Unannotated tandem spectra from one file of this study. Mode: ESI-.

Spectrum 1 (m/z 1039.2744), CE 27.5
(420.1015,0.10)
(419.0981,1.00)
(285.0403,0.04)
(153.0195,0.17)
(152.0117,0.53)
(121.0296,0.04)
(109.0300,0.13)
(108.0219,0.87)

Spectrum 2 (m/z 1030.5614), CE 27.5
(577.8254,0.19)
(519.6169,0.22)
(430.7898,0.21)
(336.8228,0.18)
(295.2174,0.43)
(294.2157,0.77)
(293.2128,1.00)
(248.2626,0.19)
(126.9889,0.21)
(116.9287,0.63)
(114.9341,0.22)
(101.0242,0.17)

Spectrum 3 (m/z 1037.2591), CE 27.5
(619.1678,0.20)
(430.0900,0.06)
(418.0859,0.10)
(417.0824,1.00)
(285.0398,0.52)
(284.0323,0.65)
(283.0247,0.21)
(256.0352,0.08)
(255.0297,0.64)
(227.0349,0.41)

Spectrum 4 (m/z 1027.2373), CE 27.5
(464.0912,0.11)
(463.0878,1.00)
(301.0346,0.39)
(300.0274,0.75)
(285.0404,0.05)
(283.0244,0.05)
(271.0244,0.37)
(255.0297,0.18)
(243.0296,0.07)
(191.0562,0.04)
(151.0038,0.10)

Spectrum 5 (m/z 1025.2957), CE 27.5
(474.1121,0.16)
(473.1087,1.00)
(285.0399,0.44)
(284.0325,0.55)
(256.0352,0.08)
(255.0297,0.54)
(227.0350,0.40)

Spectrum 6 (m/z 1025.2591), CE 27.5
(420.1013,0.13)
(419.0980,1.00)
(153.0195,0.17)
(152.0116,0.52)
(121.0297,0.04)
(109.0301,0.12)
(108.0218,0.84)

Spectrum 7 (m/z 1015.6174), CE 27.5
(514.2888,0.19)
(513.2853,1.00)
(502.3250,0.05)
(501.3220,0.25)
(72.9931,0.05)

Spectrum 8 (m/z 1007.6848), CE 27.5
(504.3408,0.21)
(503.3372,1.00)
(502.3283,0.05)

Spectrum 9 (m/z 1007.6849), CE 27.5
(506.3562,0.18)
(505.3528,1.00)

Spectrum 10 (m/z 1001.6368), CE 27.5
(502.3250,0.09)
(501.3193,0.58)
(500.3094,0.44)
(499.3061,1.00)
(471.3110,0.19)
(469.2960,0.06)

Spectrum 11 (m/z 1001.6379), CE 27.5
(516.3043,0.14)
(515.3008,0.72)
(486.3313,0.20)
(485.3276,1.00)
(456.3201,0.08)
(455.3167,0.44)
(327.2176,0.05)

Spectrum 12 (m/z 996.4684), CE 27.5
(504.3438,0.31)
(503.3355,0.64)
(501.3195,0.43)
(397.1341,0.46)
(370.6825,0.33)
(309.2046,0.47)
(289.0727,0.33)
(225.1146,0.33)
(209.1187,0.79)
(207.1029,0.35)
(179.0332,0.33)
(137.0244,0.63)
(125.0245,1.00)
(121.0293,0.36)
(116.9288,0.39)
(101.0244,0.35)
(78.9594,0.60)
(71.0140,0.55)

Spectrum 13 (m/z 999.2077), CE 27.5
(566.1239,0.13)
(565.1201,1.00)
(433.0768,0.04)
(301.0324,0.12)
(300.0273,0.94)
(272.0286,0.04)
(271.0244,0.46)
(255.0297,0.20)
(243.0297,0.07)
(151.0038,0.04)

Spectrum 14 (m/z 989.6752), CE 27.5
(488.3457,0.19)
(487.3423,1.00)
(469.3322,0.07)

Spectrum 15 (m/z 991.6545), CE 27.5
(504.3044,0.19)
(503.3009,1.00)
(444.2837,0.09)
(443.2802,0.49)
(425.2696,0.06)
(397.2749,0.04)
(381.2803,0.06)

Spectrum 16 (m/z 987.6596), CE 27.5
(502.3253,0.18)
(501.3217,1.00)
(500.3094,0.05)
(499.3062,0.04)
(487.3436,0.10)
(486.3317,0.06)
(485.3277,0.29)
(472.3156,0.08)
(471.3122,0.44)
(439.3223,0.11)

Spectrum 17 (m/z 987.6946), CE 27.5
(516.3406,0.20)
(515.3372,1.00)
(472.3513,0.08)
(471.3481,0.42)
(456.3196,0.08)
(455.3162,0.42)
(437.3054,0.05)
(116.9286,0.10)

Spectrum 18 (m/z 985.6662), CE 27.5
(472.3515,0.19)
(471.3481,1.00)

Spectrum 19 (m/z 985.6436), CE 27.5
(498.2938,0.19)
(497.2904,1.00)
(488.3461,0.09)
(487.3428,0.47)
(72.9931,0.08)

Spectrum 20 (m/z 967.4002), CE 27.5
(474.1118,0.12)
(473.1086,1.00)
(285.0398,0.31)
(284.0324,0.50)
(256.0356,0.07)
(255.0297,0.46)
(227.0349,0.35)

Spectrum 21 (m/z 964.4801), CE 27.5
(884.4777,0.30)
(442.3268,0.31)
(397.1346,0.68)
(277.2176,0.64)
(247.2729,0.29)
(210.1225,0.50)
(209.1183,1.00)
(201.1131,0.28)
(163.1133,0.38)
(125.0245,0.57)
(96.9605,0.52)
(80.9654,0.28)
(78.9591,1.00)
(78.9191,0.33)
(77.0753,0.26)
(71.0139,0.62)

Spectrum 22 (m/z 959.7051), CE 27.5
(487.3422,0.20)
(486.3305,0.11)
(485.3271,0.47)
(474.3658,0.19)
(474.3232,0.04)
(473.3616,1.00)
(472.3552,0.06)
(471.3543,0.08)
(456.3200,0.05)
(455.3160,0.21)

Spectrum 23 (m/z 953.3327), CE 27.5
(490.1065,0.16)
(489.1032,1.00)
(463.2177,0.18)
(463.0876,0.12)
(301.0345,0.36)
(300.0273,0.67)
(271.0244,0.35)
(255.0296,0.17)
(243.0294,0.06)
(183.1390,0.10)
(178.9986,0.12)
(151.0039,0.09)
(91.0190,0.06)

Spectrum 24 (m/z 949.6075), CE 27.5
(446.2626,0.19)
(445.2589,1.00)
(386.2416,0.09)
(385.2383,0.48)
(367.2276,0.06)

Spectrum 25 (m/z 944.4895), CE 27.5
(535.0705,0.34)
(489.0053,0.37)
(408.6855,0.39)
(403.4455,0.34)
(399.1379,0.45)
(397.1361,0.41)
(386.3629,0.39)
(278.2215,0.73)
(277.2171,0.77)
(225.1402,0.55)
(224.1363,0.95)
(223.1337,1.00)
(137.0482,0.32)
(89.0247,0.51)
(71.0137,0.71)

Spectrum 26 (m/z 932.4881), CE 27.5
(651.3401,0.38)
(397.1343,0.62)
(380.1246,0.36)
(364.8566,0.38)
(341.2915,0.40)
(278.2213,0.81)
(277.2177,0.71)
(212.1367,0.54)
(211.1344,1.00)
(209.1180,0.84)
(121.0305,0.33)
(101.0249,0.52)
(89.0245,0.46)
(78.9591,0.49)
(70.1036,0.63)
(70.0996,0.79)

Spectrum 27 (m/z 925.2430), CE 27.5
(492.1223,0.15)
(491.1190,1.00)
(315.0721,0.10)
(271.0611,0.05)
(175.0402,0.16)
(161.0246,0.12)
(160.0168,0.16)
(153.0196,0.12)
(152.0117,0.41)
(134.0375,0.04)
(109.0299,0.11)
(108.0219,0.30)

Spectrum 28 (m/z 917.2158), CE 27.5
(917.2163,0.16)
(744.1656,0.15)
(743.1633,0.54)
(433.0766,0.45)
(302.0391,0.09)
(301.0349,0.95)
(300.0274,1.00)
(299.0199,0.09)
(271.0605,0.26)
(271.0246,0.58)
(255.0296,0.29)
(243.0297,0.10)
(211.0763,0.12)
(178.9986,0.15)
(151.0038,0.35)
(119.0504,0.13)
(107.0141,0.10)
(93.0347,0.10)

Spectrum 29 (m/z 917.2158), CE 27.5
(917.2163,0.16)
(744.1656,0.15)
(743.1633,0.54)
(433.0766,0.45)
(302.0391,0.09)
(301.0349,0.95)
(300.0274,1.00)
(299.0199,0.09)
(271.0605,0.26)
(271.0246,0.58)
(255.0296,0.29)
(243.0297,0.10)
(211.0763,0.12)
(178.9986,0.15)
(151.0038,0.35)
(119.0504,0.13)
(107.0141,0.10)
(93.0347,0.10)

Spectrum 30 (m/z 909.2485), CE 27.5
(476.1279,0.11)
(475.1244,0.68)
(433.1142,0.09)
(338.0966,0.05)
(337.0929,0.55)
(323.0774,0.06)
(272.0643,0.07)
(271.0610,0.81)
(193.0507,0.10)
(175.0401,0.55)
(161.0246,0.07)
(160.0167,0.43)
(151.0038,0.17)
(137.0246,0.92)
(134.0376,0.10)
(132.0219,0.08)
(119.0504,0.14)
(93.0347,1.00)

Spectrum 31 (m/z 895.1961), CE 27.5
(476.0918,0.15)
(475.0880,1.00)
(420.1016,0.06)
(419.0983,0.40)
(301.0334,0.18)
(300.0275,0.77)
(271.0245,0.36)
(255.0298,0.17)
(243.0298,0.06)
(153.0198,0.08)
(152.0117,0.25)
(151.0038,0.05)
(109.0303,0.06)
(108.0219,0.39)

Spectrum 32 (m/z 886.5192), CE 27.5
(61.9883,1.00)

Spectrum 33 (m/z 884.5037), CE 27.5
(61.9883,1.00)

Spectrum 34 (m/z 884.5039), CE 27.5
(61.9883,1.00)

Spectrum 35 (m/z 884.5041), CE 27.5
(61.9883,1.00)

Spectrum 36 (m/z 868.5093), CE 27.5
(61.9883,1.00)

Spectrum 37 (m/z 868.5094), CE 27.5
(61.9883,1.00)

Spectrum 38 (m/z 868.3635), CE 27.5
(287.0559,0.06)
(271.0609,0.10)
(151.0038,0.07)
(61.9883,1.00)

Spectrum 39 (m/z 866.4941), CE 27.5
(61.9883,1.00)

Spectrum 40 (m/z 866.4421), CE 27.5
(61.9883,1.00)

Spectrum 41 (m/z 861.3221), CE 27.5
(272.0645,0.09)
(271.0609,1.00)
(177.0195,0.04)
(151.0039,0.34)
(119.0504,0.26)
(107.0140,0.11)
(93.0347,0.06)
(83.0139,0.04)
(65.0033,0.06)

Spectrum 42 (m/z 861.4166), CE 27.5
(88.9881,1.00)
(60.9930,0.17)

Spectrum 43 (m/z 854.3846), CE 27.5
(271.0611,0.05)
(61.9883,1.00)

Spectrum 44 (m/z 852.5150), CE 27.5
(61.9883,1.00)

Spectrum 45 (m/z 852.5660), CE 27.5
(548.3668,0.22)
(547.3630,1.00)
(488.3458,0.08)
(487.3426,0.39)
(469.3317,0.04)
(96.9602,0.10)
(61.9883,0.73)

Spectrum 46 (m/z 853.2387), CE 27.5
(436.1122,0.04)
(435.1084,0.31)
(417.1190,0.23)
(341.0668,0.21)
(217.0143,0.09)
(209.1184,0.14)
(201.1134,0.05)
(189.0195,0.10)
(177.0195,0.05)
(121.0297,1.00)
(109.0297,0.04)

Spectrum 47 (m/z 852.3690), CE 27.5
(271.0610,0.04)
(61.9883,1.00)

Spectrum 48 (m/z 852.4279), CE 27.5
(61.9883,1.00)

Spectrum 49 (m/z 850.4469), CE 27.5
(61.9883,1.00)

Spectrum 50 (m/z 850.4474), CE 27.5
(61.9883,1.00)

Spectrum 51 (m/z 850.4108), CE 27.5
(61.9883,1.00)

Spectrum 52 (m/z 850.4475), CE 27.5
(61.9883,1.00)

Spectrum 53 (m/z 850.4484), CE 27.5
(61.9883,1.00)

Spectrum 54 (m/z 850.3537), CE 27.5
(271.0611,0.05)
(61.9883,1.00)

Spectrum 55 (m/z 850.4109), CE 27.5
(61.9883,1.00)

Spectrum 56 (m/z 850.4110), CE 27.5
(61.9883,1.00)

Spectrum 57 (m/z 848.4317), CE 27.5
(61.9883,1.00)

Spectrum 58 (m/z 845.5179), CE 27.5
(782.5211,0.05)
(61.9883,1.00)

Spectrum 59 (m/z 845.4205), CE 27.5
(89.0244,0.04)
(88.9881,1.00)
(60.9931,0.17)

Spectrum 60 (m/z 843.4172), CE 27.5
(843.4173,0.11)
(682.3657,0.12)
(681.3635,0.54)
(376.1509,0.17)
(304.2029,0.20)
(262.2000,0.08)
(261.1969,1.00)
(204.1268,0.06)
(193.1346,0.08)
(180.0666,0.10)
(179.1316,0.04)
(141.0672,0.06)
(87.0088,0.04)
